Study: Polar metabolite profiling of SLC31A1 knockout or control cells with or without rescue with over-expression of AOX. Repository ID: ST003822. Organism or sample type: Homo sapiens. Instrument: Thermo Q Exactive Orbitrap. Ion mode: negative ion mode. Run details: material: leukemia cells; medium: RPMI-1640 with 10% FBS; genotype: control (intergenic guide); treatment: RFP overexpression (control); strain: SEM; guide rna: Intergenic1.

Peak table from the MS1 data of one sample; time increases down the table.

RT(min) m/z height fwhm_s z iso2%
18.17 461.838 1.8e5 9 - -
18.17 162.970 1.8e5 9 - -
18.17 905.697 1.5e5 9 - -
18.17 420.864 8.8e4 4 - -
18.17 199.955 8.7e4 6 - -
18.20 726.751 3.0e5 13 - -
18.20 832.716 2.4e5 6 - -
18.20 162.906 1.6e5 10 - -
18.20 356.874 1.4e5 10 - -
18.20 830.054 1.3e5 7 - -
18.20 852.717 1.3e5 7 - -
18.20 865.377 1.2e5 7 - -
18.20 376.870 1.2e5 9 - -
18.20 794.733 1.2e5 6 - -
18.20 674.272 9.2e4 6 2 -
18.22 693.767 3.3e5 9 - -
18.22 355.873 1.4e6 10 - -
18.22 408.856 1.3e6 12 1 -
18.22 673.770 3.5e5 12 1 -
18.22 620.786 3.4e5 9 - -
18.22 779.735 3.4e5 9 - -
18.22 746.747 3.1e5 9 - -
18.22 640.783 3.1e5 9 - -
18.22 567.802 1.9e5 10 - -
18.22 799.731 1.8e5 9 - -
18.22 774.733 1.3e5 7 - -
18.22 893.687 1.1e5 6 - -
18.22 356.375 9.7e4 14 - -
18.22 564.800 9.4e4 13 - -
18.22 376.372 8.6e4 12 - -
18.22 103.028 7.1e4 10 - -
18.24 587.799 1.5e5 12 1 -
18.25 522.806 1.4e6 12 1 7
18.25 116.960 1.2e6 6 - -
18.25 628.774 1.1e6 10 1 7
18.25 375.869 9.3e5 12 - -
18.25 562.801 8.1e5 11 1 -
18.25 840.707 6.1e5 10 - -
18.25 734.739 5.3e5 12 - -
18.25 946.672 4.3e5 7 - -
18.25 269.901 2.9e5 19 - -
18.25 668.766 2.8e5 12 - -
18.25 415.859 1.5e5 12 - -
18.25 409.357 1.4e5 10 - -
18.25 293.899 1.2e5 15 - -
18.25 924.687 1.2e5 6 - -
18.25 500.824 1.1e5 13 - -
18.25 538.838 9.8e4 10 - -
18.25 800.729 8.8e4 6 - -
18.25 469.824 8.8e4 10 1 -
18.25 364.860 7.9e4 10 - -
18.25 359.871 7.1e4 16 - -
18.26 498.846 9.8e4 9 - -
18.27 754.737 2.1e5 7 - -
18.27 701.753 1.9e5 9 - -
18.27 648.770 1.8e5 7 - -
18.27 432.874 1.7e5 15 - -
18.27 575.790 1.4e5 8 - -
18.27 112.988 1.2e5 6 - -
18.27 378.866 7.2e4 13 - -
18.27 583.777 7.2e4 13 1 -
18.29 351.874 1.6e5 12 - -
18.29 656.756 1.3e5 9 1 -
18.30 856.680 2.7e5 10 - -
18.30 681.757 2.1e5 9 - -
18.30 311.881 2.0e5 15 - -
18.30 392.881 1.9e5 15 - -
18.30 288.896 1.9e5 6 - -
18.30 709.740 1.3e5 10 - -
18.30 795.709 1.1e5 6 - -
18.30 180.958 7.0e4 15 - -
18.31 383.857 2.7e5 9 - -
18.31 326.909 2.5e5 18 - -
18.32 538.780 7.4e5 14 1 15
18.32 284.899 6.0e5 15 - -
18.32 363.860 4.4e5 10 - -
18.32 644.748 4.3e5 12 1 16
18.32 578.774 4.1e5 13 1 17
18.32 312.876 3.7e5 19 - -
18.32 750.715 3.0e5 12 - -
18.32 285.933 2.9e5 19 - -
18.32 352.869 2.5e5 15 - -
18.32 689.744 1.9e5 7 - -
18.32 636.760 1.5e5 7 1 -
18.32 325.925 1.4e5 18 - -
18.32 684.742 1.4e5 12 - -
18.32 98.025 1.3e5 18 - -
18.32 603.773 1.3e5 7 - -
18.32 272.901 1.2e5 21 - -
18.32 591.763 9.9e4 12 - -
18.32 477.812 9.3e4 9 1 -
18.32 516.799 9.2e4 13 - -
18.32 595.786 8.6e4 10 - -
18.32 448.847 8.5e4 17 - -
18.32 700.715 8.4e4 21 - -
18.32 514.820 7.4e4 14 - -
18.34 474.807 1.3e5 15 - -
18.34 424.829 3.9e5 12 1 -
18.34 205.917 2.2e5 24 - -
18.34 206.918 1.3e5 24 - -
18.34 246.910 1.2e5 17 - -
18.34 664.743 1.2e5 6 1 -
18.34 978.618 9.1e4 12 - -
18.34 611.763 8.8e4 10 - -
18.34 778.698 7.1e4 6 - -
18.36 371.847 1.9e5 14 - -
18.36 391.842 1.4e5 17 - -
18.37 472.809 9.1e5 17 - -
18.37 180.932 3.7e5 26 - -
18.37 286.917 3.6e5 20 - -
18.37 309.894 2.4e5 16 - -
18.37 697.732 1.6e5 9 - -
18.37 872.654 1.5e5 40 - -
18.37 652.734 1.5e5 9 - -
18.37 206.929 1.1e5 23 - -
18.37 556.754 1.1e5 20 - -
18.37 994.592 1.0e5 29 - -
18.37 485.798 9.2e4 15 - -
18.37 725.713 9.0e4 15 - -
18.37 672.730 8.7e4 11 - -
18.37 705.718 7.9e4 38 - -
18.39 300.873 8.0e4 18 - -
18.39 432.817 1.7e6 20 1 16
18.39 448.790 7.0e5 21 - -
18.39 246.904 6.2e5 18 - -
18.39 161.958 4.3e5 27 - -
18.39 554.756 3.8e5 18 - -
18.39 660.721 2.4e5 29 - -
18.39 766.689 2.2e5 15 - -
18.39 594.748 1.9e5 21 - -
18.39 302.891 1.8e5 27 - -
18.39 504.756 1.7e5 18 - -
18.39 342.884 1.7e5 20 - -
18.39 180.952 1.7e5 26 - -
18.39 219.961 1.3e5 24 - -
18.39 888.627 1.2e5 24 - -
18.39 325.868 9.9e4 18 - -
18.39 493.785 8.5e4 18 - -
18.39 179.938 7.4e4 18 - -
18.41 488.783 4.3e5 20 - -
18.41 285.875 1.0e5 18 - -
18.42 206.912 6.6e5 27 - -
18.42 220.945 3.4e5 23 - -
18.42 140.940 3.0e5 30 - -
18.42 184.930 1.8e5 26 - -
18.42 450.788 1.5e5 17 - -
18.42 200.942 1.4e5 24 - -
18.42 203.929 1.3e5 23 - -
18.42 141.974 1.3e5 23 - -
18.42 599.751 1.1e5 8 - -
18.42 490.781 1.1e5 18 - -
18.42 619.749 1.1e5 15 - -
18.42 379.834 9.7e4 18 - -
18.42 721.691 9.0e4 8 - -
18.42 74.968 8.6e4 21 - -
18.42 431.833 7.0e4 15 - -
18.44 382.819 6.9e5 18 - -
18.44 610.724 1.0e5 18 - -
18.45 194.908 4.5e5 21 - -
18.45 304.870 1.3e5 16 - -
18.47 95.986 1.6e6 26 - -
18.47 72.970 1.1e6 26 - -
18.47 342.826 8.0e5 18 - -
18.47 276.854 6.8e5 18 1 20
18.47 236.861 5.9e5 17 1 22
18.47 118.958 2.5e5 27 - -
18.47 464.764 2.4e5 15 - -
18.47 782.663 1.7e5 23 - -
18.47 384.817 1.5e5 16 - -
18.47 97.984 1.2e5 26 - -
18.47 798.636 9.8e4 15 - -
18.47 162.948 9.6e4 30 - -
18.47 904.600 8.5e4 21 - -
18.47 635.722 7.3e4 8 1 -
18.49 398.793 1.8e5 17 - -
18.49 344.824 1.5e5 15 - -
18.49 358.800 1.4e5 15 - -
18.50 139.976 1.3e6 27 - -
18.50 160.950 1.0e6 27 - -
18.50 222.886 5.8e5 21 - -
18.50 198.906 4.7e5 21 - -
18.50 119.002 1.9e5 27 - -
18.50 676.697 1.4e5 20 - -
18.50 440.804 1.3e5 18 1 -
18.50 200.904 7.3e4 18 - -
18.52 154.916 3.5e5 20 - -
18.52 570.730 1.8e5 18 - -
18.60 112.988 8.9e4 9 - -
18.65 127.004 3.1e5 72 - -
18.70 713.705 8.7e4 24 - -
18.72 758.701 8.0e4 14 1 -
18.75 664.744 9.4e4 20 - -
18.75 112.988 9.2e4 8 - -
18.77 697.731 7.6e4 26 - -
18.80 856.680 1.6e5 29 - -
18.85 636.761 8.9e4 29 - -
18.88 681.758 8.2e4 24 - -
18.88 112.988 7.4e4 5 - -
18.90 575.790 8.7e4 12 - -
18.90 762.724 7.1e4 25 - -
18.92 347.887 1.6e5 24 - -
18.93 962.646 9.3e4 28 - -
18.93 742.725 8.1e4 29 - -
18.93 648.770 7.9e4 24 1 -
18.95 355.873 1.9e5 30 - -
18.95 689.744 8.8e4 25 1 -
18.96 400.869 8.0e5 31 1 2
18.96 440.861 3.3e5 34 - -
18.96 734.738 1.4e5 23 - -
18.96 546.825 1.2e5 21 - -
18.96 946.673 8.3e4 23 - -
18.98 840.707 1.5e5 23 - -
18.98 701.753 7.0e4 22 - -
19.00 375.869 1.6e5 36 1 -
19.00 612.801 1.1e5 22 - -
19.01 628.774 2.0e5 34 - -
19.01 506.833 1.7e5 30 - -
19.01 367.883 1.5e5 24 - -
19.35 129.020 7.4e5 62 - -
19.40 94.993 4.6e5 59 - -
19.53 91.022 5.1e5 152 - -
19.66 127.004 2.4e5 8 - -
19.76 145.015 4.3e5 16 - -
